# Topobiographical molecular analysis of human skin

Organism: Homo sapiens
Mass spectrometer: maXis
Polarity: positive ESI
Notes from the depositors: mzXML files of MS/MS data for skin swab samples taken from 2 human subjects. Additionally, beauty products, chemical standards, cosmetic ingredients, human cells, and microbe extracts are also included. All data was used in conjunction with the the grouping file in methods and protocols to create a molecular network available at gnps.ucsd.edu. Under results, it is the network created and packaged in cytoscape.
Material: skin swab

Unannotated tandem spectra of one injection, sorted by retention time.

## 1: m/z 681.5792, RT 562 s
[
337.1047 / 42;
338.1082 / 9;
365.1357 / 100;
366.1389 / 24;
678.4548 / 3;
678.5267 / 14;
679.0287 / 10;
679.5262 / 6;
680.0362 / 4
]

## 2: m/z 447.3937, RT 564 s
[
83.0467 / 8;
95.0839 / 8;
107.9644 / 8;
121.0322 / 9;
122.0337 / 7;
127.1128 / 10;
149.0227 / 100;
149.0468 / 7;
167.0339 / 15;
173.0106 / 8;
193.0057 / 7;
249.2097 / 9;
278.9146 / 7;
279.9449 / 8;
307.1894 / 13;
346.2127 / 8;
365.1353 / 16;
408.8642 / 8
]

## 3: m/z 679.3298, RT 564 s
[
199.1668 / 5;
337.1033 / 44;
338.1062 / 13;
365.1350 / 100;
366.1382 / 24;
367.1422 / 6;
510.4153 / 3
]

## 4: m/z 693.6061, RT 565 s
[
115.1105 / 91;
117.0883 / 65;
173.1535 / 100;
175.1413 / 38;
231.2027 / 29;
233.1774 / 32;
237.1503 / 31;
255.2342 / 32;
309.2768 / 46;
324.8455 / 32;
349.1602 / 33;
365.1408 / 40;
381.1067 / 51;
382.1204 / 31;
685.5089 / 68;
690.5706 / 40;
691.0197 / 31;
691.5090 / 36
]

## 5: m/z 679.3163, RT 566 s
[
337.1044 / 48;
338.1054 / 9;
365.1357 / 100;
366.1391 / 22;
367.1461 / 6;
677.4534 / 4
]

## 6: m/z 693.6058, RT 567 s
[
115.1116 / 79;
117.0910 / 89;
141.1187 / 29;
173.1514 / 100;
174.1598 / 26;
175.1340 / 37;
231.1920 / 52;
233.1773 / 29;
337.1060 / 25;
365.1461 / 29;
380.1525 / 25;
381.1089 / 27;
563.3589 / 27;
685.0179 / 48;
685.5101 / 47;
686.0200 / 46;
687.4857 / 56;
691.5983 / 33
]

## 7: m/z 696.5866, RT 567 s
[
117.0893 / 7;
135.1210 / 7;
173.1530 / 18;
175.1332 / 6;
231.1945 / 6;
233.1743 / 10;
234.1776 / 6;
353.0785 / 6;
381.1105 / 6;
685.0090 / 6;
685.5110 / 8;
686.0104 / 7;
687.5013 / 7;
693.5306 / 100;
694.0306 / 98;
694.4653 / 6;
694.5316 / 38;
695.0408 / 15
]

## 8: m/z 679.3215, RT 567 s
[
337.1045 / 63;
338.1091 / 10;
365.1364 / 100;
366.1383 / 24;
367.1433 / 5
]

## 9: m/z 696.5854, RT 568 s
[
115.1128 / 6;
117.0897 / 8;
173.1525 / 18;
175.1317 / 6;
231.1946 / 5;
233.1758 / 7;
269.7193 / 5;
298.7359 / 4;
365.1493 / 4;
685.0225 / 9;
685.5141 / 5;
687.4916 / 6;
693.4634 / 5;
693.5306 / 100;
694.0311 / 98;
694.5332 / 75;
694.8475 / 5;
695.0334 / 24
]

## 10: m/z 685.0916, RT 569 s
[
115.1125 / 44;
173.1523 / 100;
175.1293 / 26;
231.1955 / 71;
233.1727 / 29;
269.7163 / 33;
272.1966 / 27;
301.2141 / 29;
308.2408 / 35;
328.2684 / 34;
339.1079 / 33;
365.1344 / 38;
366.1411 / 95;
367.1481 / 43;
369.8883 / 31;
682.1866 / 57;
682.6511 / 29;
683.5074 / 35
]

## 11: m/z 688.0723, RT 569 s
[
115.1107 / 38;
117.0910 / 41;
173.1536 / 59;
175.1299 / 26;
231.1992 / 25;
233.1746 / 17;
269.7182 / 23;
289.2374 / 20;
298.7377 / 25;
336.7711 / 15;
366.2989 / 19;
407.3003 / 20;
519.4039 / 19;
684.8272 / 19;
685.0207 / 72;
685.5117 / 100;
686.0283 / 40;
686.5210 / 36
]

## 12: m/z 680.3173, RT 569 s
[
337.1041 / 45;
338.1080 / 10;
365.1359 / 100;
366.1394 / 21
]

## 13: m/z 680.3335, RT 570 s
[
173.1516 / 4;
175.1335 / 4;
298.7392 / 3;
337.1053 / 50;
338.1074 / 12;
339.1075 / 5;
365.1359 / 100;
366.1375 / 28;
367.1415 / 5
]

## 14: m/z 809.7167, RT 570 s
[
115.1119 / 56;
117.0900 / 39;
173.1536 / 100;
174.1535 / 23;
214.1581 / 18;
221.1417 / 18;
231.1943 / 44;
233.1765 / 43;
283.2645 / 48;
284.2658 / 23;
291.2240 / 20;
387.2701 / 19;
407.2941 / 23;
787.8294 / 17;
801.1133 / 19;
801.6164 / 21;
802.6082 / 19;
806.6678 / 18
]

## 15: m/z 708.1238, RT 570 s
[
283.2613 / 4;
365.1363 / 100;
366.1368 / 27;
367.1435 / 5;
704.4999 / 4;
706.6130 / 4
]

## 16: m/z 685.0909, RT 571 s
[
115.1115 / 26;
117.0916 / 43;
159.1363 / 13;
173.1526 / 100;
175.1335 / 18;
231.1945 / 53;
233.1713 / 27;
269.7187 / 42;
272.1942 / 25;
289.2364 / 26;
291.2156 / 22;
298.7387 / 20;
301.2151 / 13;
327.7593 / 14;
347.2847 / 13;
356.7790 / 40;
367.1426 / 16;
386.3069 / 17
]

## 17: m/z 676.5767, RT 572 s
[
231.1950 / 5;
337.1050 / 56;
338.1079 / 12;
365.1378 / 100;
366.1389 / 18
]

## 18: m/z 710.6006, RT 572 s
[
115.1092 / 4;
117.0902 / 4;
175.1368 / 3;
231.1955 / 5;
233.0751 / 4;
243.1024 / 4;
323.2987 / 4;
365.1367 / 100;
366.1417 / 43;
367.1435 / 12;
699.0591 / 4;
706.4630 / 4;
706.9760 / 10;
707.5486 / 34;
707.9782 / 3;
708.0495 / 35;
708.5483 / 16;
709.0466 / 4
]

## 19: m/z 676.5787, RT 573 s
[
115.1096 / 3;
173.1529 / 4;
231.1959 / 5;
337.1058 / 57;
338.1077 / 11;
365.1373 / 100;
366.1388 / 16
]

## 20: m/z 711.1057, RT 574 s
[
107.9643 / 7;
115.1101 / 5;
365.1372 / 100;
366.1396 / 60;
367.1438 / 12;
368.1471 / 5;
551.3339 / 6;
685.0355 / 6;
685.5278 / 6;
707.4877 / 9;
707.5472 / 20;
707.9780 / 11;
708.0526 / 33;
708.2938 / 7;
708.4884 / 5;
708.5499 / 34;
709.0447 / 7;
709.5543 / 11
]

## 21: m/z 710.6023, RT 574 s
[
243.1015 / 4;
337.0982 / 3;
365.1360 / 100;
366.1392 / 49;
367.1391 / 11;
685.0218 / 4;
699.0427 / 3;
706.9694 / 13;
707.4738 / 5;
707.5451 / 58;
707.9737 / 6;
708.0493 / 30;
708.2173 / 4;
708.5464 / 15;
709.0549 / 10;
710.5952 / 4
]

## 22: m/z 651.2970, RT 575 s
[
337.1054 / 100;
337.2014 / 3;
338.1082 / 22;
339.1077 / 10;
365.1291 / 6;
500.3821 / 3
]

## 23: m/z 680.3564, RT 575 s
[
337.1055 / 42;
338.1078 / 10;
365.1361 / 100;
366.1405 / 20
]

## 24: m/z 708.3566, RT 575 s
[
173.1530 / 6;
365.1368 / 100;
366.1402 / 19;
367.1421 / 5;
706.4767 / 12;
706.6376 / 4
]

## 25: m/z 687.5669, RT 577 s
[
115.1104 / 33;
117.0917 / 38;
159.1354 / 14;
173.1526 / 99;
231.1958 / 67;
233.1761 / 27;
269.7147 / 18;
289.2302 / 19;
298.7394 / 20;
327.7604 / 14;
328.2587 / 18;
330.2404 / 23;
330.7345 / 13;
347.2778 / 16;
387.3017 / 13;
685.0165 / 80;
685.5186 / 100;
686.0193 / 60
]

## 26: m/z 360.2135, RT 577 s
[
105.0335 / 29;
163.0757 / 100;
164.0800 / 12
]

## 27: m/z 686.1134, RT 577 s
[
115.1112 / 55;
117.0902 / 36;
173.1531 / 100;
214.1530 / 20;
231.1942 / 22;
233.1759 / 36;
269.7188 / 32;
290.2372 / 17;
291.2155 / 25;
298.7372 / 39;
299.2359 / 28;
301.2183 / 17;
327.7585 / 20;
328.7597 / 18;
385.8033 / 18;
386.3042 / 16;
429.2781 / 21;
683.5098 / 17
]

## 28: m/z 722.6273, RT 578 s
[
117.0892 / 38;
173.1498 / 27;
175.1249 / 21;
231.2054 / 29;
245.2305 / 22;
283.2575 / 100;
289.2285 / 24;
381.1077 / 42;
416.2950 / 21;
599.4431 / 21;
714.5451 / 23;
717.5093 / 22;
719.0364 / 22;
719.9883 / 27;
720.6432 / 46;
720.8608 / 35;
721.0297 / 26;
722.6347 / 25
]

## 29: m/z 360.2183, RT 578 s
[
105.0329 / 26;
106.0372 / 5;
163.0746 / 100;
164.0788 / 10
]

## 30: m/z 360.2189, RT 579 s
[
105.0332 / 23;
163.0756 / 100;
164.0793 / 12
]

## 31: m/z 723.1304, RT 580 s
[
117.0918 / 43;
173.1537 / 82;
175.1280 / 39;
231.1953 / 100;
233.1743 / 40;
283.2618 / 74;
284.2712 / 49;
291.2252 / 41;
308.2602 / 42;
337.1029 / 64;
381.1066 / 84;
714.0359 / 51;
717.0088 / 41;
720.2090 / 44;
720.6346 / 95;
721.3234 / 63;
721.4795 / 51;
721.5455 / 47
]

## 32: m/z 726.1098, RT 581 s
[
115.1138 / 11;
117.0903 / 7;
173.1534 / 20;
174.1579 / 6;
175.1286 / 7;
233.1713 / 7;
289.2352 / 7;
298.7343 / 9;
365.1315 / 7;
381.1054 / 8;
383.1138 / 7;
422.3446 / 7;
714.5209 / 15;
722.5513 / 80;
723.0532 / 100;
723.5525 / 55;
724.0574 / 24;
724.1846 / 7
]

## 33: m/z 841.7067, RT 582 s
[
101.0947 / 10;
115.1157 / 11;
173.1518 / 28;
185.1381 / 10;
194.1452 / 11;
227.1999 / 16;
231.1941 / 13;
297.2715 / 16;
314.2684 / 14;
337.1054 / 11;
401.1257 / 11;
581.3751 / 12;
838.1213 / 12;
838.6368 / 51;
839.1328 / 100;
839.2256 / 15;
839.6407 / 44;
840.1458 / 11
]

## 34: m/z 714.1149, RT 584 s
[
115.1134 / 36;
117.0894 / 39;
159.1391 / 35;
173.1533 / 95;
177.0931 / 55;
231.1945 / 100;
233.1751 / 43;
269.7169 / 58;
272.1953 / 28;
289.2363 / 33;
298.7419 / 42;
299.2434 / 48;
301.2199 / 29;
327.7567 / 40;
347.2785 / 33;
356.7768 / 50;
385.8085 / 30;
485.3411 / 32
]

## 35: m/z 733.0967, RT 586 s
[
101.0949 / 18;
173.1560 / 18;
199.1696 / 21;
269.2514 / 24;
338.1049 / 19;
364.8847 / 18;
522.8838 / 20;
691.4821 / 23;
698.9942 / 20;
728.5327 / 37;
729.0145 / 100;
729.5190 / 40;
730.0170 / 43;
730.5160 / 45;
730.6118 / 21;
731.0283 / 27;
731.5074 / 24;
731.5826 / 25
]

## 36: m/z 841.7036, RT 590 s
[
115.1132 / 9;
117.0893 / 5;
173.1553 / 15;
174.1543 / 5;
175.1323 / 9;
216.9193 / 6;
231.1944 / 9;
233.1760 / 7;
311.2109 / 6;
337.1103 / 7;
387.2701 / 5;
831.1151 / 5;
832.5903 / 8;
838.5523 / 5;
838.6372 / 80;
839.1355 / 100;
839.6405 / 46;
840.1371 / 27
]

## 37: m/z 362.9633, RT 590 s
[
89.8745 / 6;
91.0506 / 8;
105.0344 / 22;
106.0360 / 19;
118.9696 / 10;
145.0688 / 7;
163.0756 / 100;
164.0776 / 46;
171.1199 / 6;
192.9432 / 6;
226.1425 / 7;
226.9507 / 36;
243.0970 / 13;
249.1408 / 6;
276.9081 / 6;
294.9373 / 6;
344.1498 / 12;
347.2717 / 6
]

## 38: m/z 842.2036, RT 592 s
[
115.1125 / 15;
117.0911 / 25;
173.1547 / 28;
174.1581 / 16;
227.2083 / 11;
231.1948 / 15;
288.9346 / 13;
337.0975 / 11;
348.2804 / 17;
359.2555 / 13;
387.2614 / 15;
838.6353 / 80;
839.1335 / 100;
839.6378 / 82;
839.8509 / 13;
839.9308 / 11;
840.1389 / 45;
840.6461 / 30
]

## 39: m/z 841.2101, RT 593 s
[
115.1131 / 28;
117.0928 / 11;
163.1068 / 9;
173.1515 / 21;
175.1749 / 13;
226.9521 / 13;
233.1751 / 9;
291.2162 / 23;
298.7391 / 9;
369.8958 / 9;
702.8628 / 9;
784.7908 / 10;
793.2796 / 10;
838.6340 / 83;
838.8272 / 10;
839.1376 / 100;
839.2173 / 16;
839.6387 / 94
]

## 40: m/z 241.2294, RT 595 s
[
123.1170 / 61;
127.1108 / 49;
137.0298 / 49;
140.9771 / 49;
143.9958 / 56;
163.0748 / 100;
164.0790 / 93;
200.8731 / 66;
201.0033 / 63;
203.1314 / 49;
209.0595 / 54;
209.1199 / 56;
214.9183 / 61;
216.8873 / 54;
220.0522 / 76;
225.0796 / 61;
225.9843 / 54;
238.9481 / 49
]
